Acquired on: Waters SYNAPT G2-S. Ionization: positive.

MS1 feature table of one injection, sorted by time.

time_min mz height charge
12.84 262.181 2.9e2 -
12.84 734.801 2.8e2 -
12.84 140.068 2.3e2 -
12.84 181.115 2.1e2 -
12.91 162.103 1.1e3 -
12.91 301.162 7.4e2 -
12.91 103.076 4.3e2 -
12.91 637.245 3.9e2 -
12.91 193.132 3.7e2 -
12.91 127.087 3.2e2 -
12.91 138.092 2.7e2 -
12.91 173.107 1.7e2 -
12.97 483.179 1.5e3 1
12.97 467.205 1.1e3 -
12.97 499.154 6.9e2 -
12.97 167.119 4.4e2 -
12.97 136.023 4.1e2 -
12.97 155.155 3.6e2 -
12.97 203.130 3.1e2 -
12.97 409.272 2.6e2 -
13.05 137.108 1.0e3 -
13.05 157.084 4.1e2 -
13.05 150.978 3.7e2 -
13.05 549.195 3.4e2 -
13.05 356.192 3.1e2 -
13.05 175.123 2.8e2 -
13.05 104.071 2.2e2 -
13.11 110.072 9.3e2 -
13.11 150.103 8.1e2 -
13.11 151.123 5.9e2 -
13.11 366.138 4.3e2 -
13.11 166.134 3.6e2 -
13.11 402.359 3.5e2 -
13.11 229.107 3.2e2 -
13.11 182.129 3.1e2 -
13.11 206.130 3.1e2 -
13.11 152.108 2.7e2 -
13.19 123.092 1.7e3 -
13.19 107.061 9.9e2 -
13.19 834.736 7.9e2 -
13.19 259.916 6.0e2 -
13.19 292.072 5.9e2 -
13.19 168.114 4.7e2 -
13.19 249.048 4.7e2 -
13.19 782.722 4.0e2 -
13.19 505.169 3.9e2 -
13.19 107.967 3.0e2 -
13.19 493.225 2.6e2 -
13.24 146.981 1.8e3 -
13.24 139.916 1.4e3 -
13.24 122.097 1.3e3 -
13.24 479.852 7.8e2 -
13.24 123.941 7.0e2 -
13.24 291.864 5.9e2 -
13.24 178.123 5.8e2 -
13.24 495.824 5.2e2 -
13.24 609.264 4.9e2 -
13.24 154.098 4.3e2 -
13.24 227.125 4.0e2 -
13.24 395.890 3.8e2 -
13.24 616.808 3.8e2 -
13.24 427.838 3.6e2 -
13.24 206.142 3.6e2 -
13.24 831.677 3.3e2 -
13.24 681.273 3.3e2 -
13.30 148.087 1.9e3 -
13.30 766.759 1.9e3 -
13.30 494.808 1.6e3 -
13.30 705.132 1.5e3 -
13.30 630.783 1.4e3 -
13.30 387.137 1.1e3 -
13.30 112.896 1.1e3 -
13.30 206.886 1.0e3 -
13.30 562.795 9.5e2 -
13.30 400.819 9.0e2 -
13.30 264.845 8.9e2 -
13.30 480.834 8.8e2 -
13.30 290.075 8.3e2 -
13.30 250.868 7.2e2 -
13.30 468.807 7.2e2 -
13.30 136.087 5.7e2 -
13.30 426.824 5.6e2 -
13.30 108.081 5.4e2 -
13.30 714.744 4.7e2 -
13.30 151.098 4.4e2 -
13.30 175.098 4.4e2 -
13.30 842.686 3.9e2 -
13.30 219.124 3.7e2 -
13.30 510.782 2.1e2 -
13.38 189.114 2.1e3 -
13.38 125.071 1.2e3 -
13.38 216.923 8.3e2 -
13.38 120.081 6.1e2 -
13.44 133.064 1.2e3 -
13.52 122.965 2.4e3 -
13.52 213.889 2.4e3 -
13.52 108.962 2.1e3 -
13.52 197.917 1.9e3 -
13.52 225.911 1.7e3 -
13.52 113.941 1.0e3 -
13.52 154.967 9.6e2 -
13.52 202.896 7.2e2 -
13.52 101.985 2.9e2 -
13.58 111.969 1.5e3 -
13.58 114.963 7.6e2 -
13.58 105.964 5.4e2 -
13.58 115.979 5.3e2 -
13.58 181.071 3.3e2 -
13.66 260.887 3.7e2 -
13.71 247.893 1.8e3 -
13.71 201.887 1.6e3 -
13.71 145.931 1.3e3 -
13.71 279.864 1.1e3 -
13.71 218.868 1.0e3 -
13.71 201.956 8.4e2 -
13.71 127.979 7.0e2 -
13.71 139.964 5.6e2 -
13.71 129.981 4.5e2 -
13.71 297.877 4.0e2 -
13.71 219.862 3.8e2 -
13.71 266.916 3.7e2 -
13.71 235.874 3.0e2 -
13.71 211.399 2.4e2 -
13.77 131.951 2.3e3 -
13.77 124.957 1.6e3 -
13.77 307.860 1.5e3 1
13.77 101.941 1.4e3 -
13.77 149.957 1.0e3 -
13.77 217.860 9.5e2 -
13.77 172.863 8.6e2 -
13.77 160.964 7.4e2 -
13.77 186.957 7.0e2 -
13.77 219.898 6.7e2 -
13.77 100.933 6.3e2 -
13.77 280.868 5.3e2 -
13.77 187.406 5.3e2 -
13.77 185.894 5.2e2 -
13.77 136.463 5.0e2 -
13.77 246.862 5.0e2 -
13.77 173.870 4.7e2 -
13.77 112.979 4.7e2 -
13.77 214.385 4.5e2 -
13.77 311.837 4.3e2 -
13.77 183.957 4.3e2 -
13.77 166.934 4.2e2 -
13.77 293.854 4.1e2 -
13.77 127.457 4.1e2 -
13.77 277.890 3.8e2 -
13.77 259.890 3.6e2 -
13.77 305.866 3.3e2 -
13.77 205.915 3.1e2 -
13.77 291.867 2.9e2 -
13.77 115.940 2.8e2 -
13.77 172.409 2.6e2 -
13.77 301.888 2.4e2 -
13.77 201.865 2.4e2 -
13.77 129.956 1.7e2 -
13.85 172.978 2.3e3 1
13.85 196.913 1.8e3 -
13.85 275.888 1.8e3 -
13.85 192.923 1.6e3 -
13.85 303.884 1.5e3 -
13.85 411.756 1.2e3 1
13.85 135.993 1.1e3 -
13.85 392.814 1.1e3 1
13.85 276.885 1.1e3 -
13.85 234.863 1.1e3 -
13.85 177.902 6.6e2 -
13.85 453.784 6.3e2 -
13.85 258.886 6.2e2 -
13.85 367.828 6.0e2 -
13.85 361.821 5.8e2 -
13.85 260.861 4.7e2 -
13.85 238.938 4.4e2 -
13.85 174.878 4.3e2 -
13.85 224.908 4.1e2 -
13.85 325.872 4.0e2 -
13.85 290.859 3.7e2 -
13.85 173.931 3.1e2 -
13.85 110.962 2.8e2 -
13.85 269.875 2.6e2 -
13.85 429.239 1.8e2 -
13.91 322.889 7.5e2 -
13.91 210.942 6.3e2 -
13.91 193.930 6.2e2 -
13.91 219.928 6.1e2 -
13.91 348.888 4.6e2 -
13.91 216.934 4.4e2 -
13.91 168.918 4.3e2 -
13.91 177.967 3.8e2 -
13.91 131.963 3.8e2 -
13.91 240.392 3.6e2 -
13.91 343.812 3.6e2 -
13.91 226.395 3.5e2 -
13.91 169.910 3.4e2 -
13.91 278.343 3.1e2 -
13.91 228.891 3.0e2 -
13.91 334.821 2.6e2 -
13.98 149.907 8.6e2 -
13.98 188.938 6.4e2 -
13.98 222.959 5.6e2 -
13.98 396.795 4.1e2 -
13.98 408.854 3.3e2 -
13.98 425.784 3.1e2 -
13.98 231.910 3.0e2 -
13.98 153.918 2.8e2 -
13.98 267.371 2.6e2 -
13.98 135.946 2.4e2 -
13.98 229.884 2.1e2 -
13.98 539.718 1.9e2 -
14.04 197.909 1.0e3 -
14.04 150.915 6.7e2 -
14.04 385.839 6.0e2 -
14.04 255.945 5.6e2 -
14.04 396.789 4.1e2 -
14.04 166.959 3.9e2 -
14.04 250.953 3.6e2 -
14.04 256.879 1.8e2 -
14.04 179.938 1.7e2 -
14.04 117.961 1.6e2 -
14.04 156.994 1.6e2 -
14.04 143.936 1.5e2 -
14.04 267.874 1.5e2 -
14.12 179.918 1.5e3 1
14.12 174.939 2.6e2 -
14.12 177.969 2.5e2 -
14.12 165.923 2.3e2 -
14.12 257.886 2.1e2 -
14.12 451.790 2.0e2 -
14.12 358.842 1.8e2 -
14.12 387.816 1.7e2 -
14.18 129.015 2.0e2 -
14.23 221.910 3.6e2 -
14.23 280.097 3.1e2 -
14.23 383.840 1.4e2 -
14.31 248.903 3.1e2 -
14.31 275.878 2.8e2 -
14.31 160.966 2.4e2 -
14.31 402.807 2.1e2 -
14.31 394.854 1.9e2 -
14.31 307.942 1.9e2 -
14.37 287.913 3.4e2 -
14.37 291.855 1.1e2 -
14.44 335.864 2.6e2 -
14.44 348.892 1.8e2 -
14.44 207.113 1.4e2 -
14.44 453.790 1.3e2 -
14.50 153.912 4.2e2 -
14.50 266.914 4.0e2 -
14.50 131.970 1.8e2 -
14.58 180.916 2.0e2 -
14.58 169.904 1.6e2 -
14.63 467.791 2.3e2 -
14.63 271.895 1.5e2 -
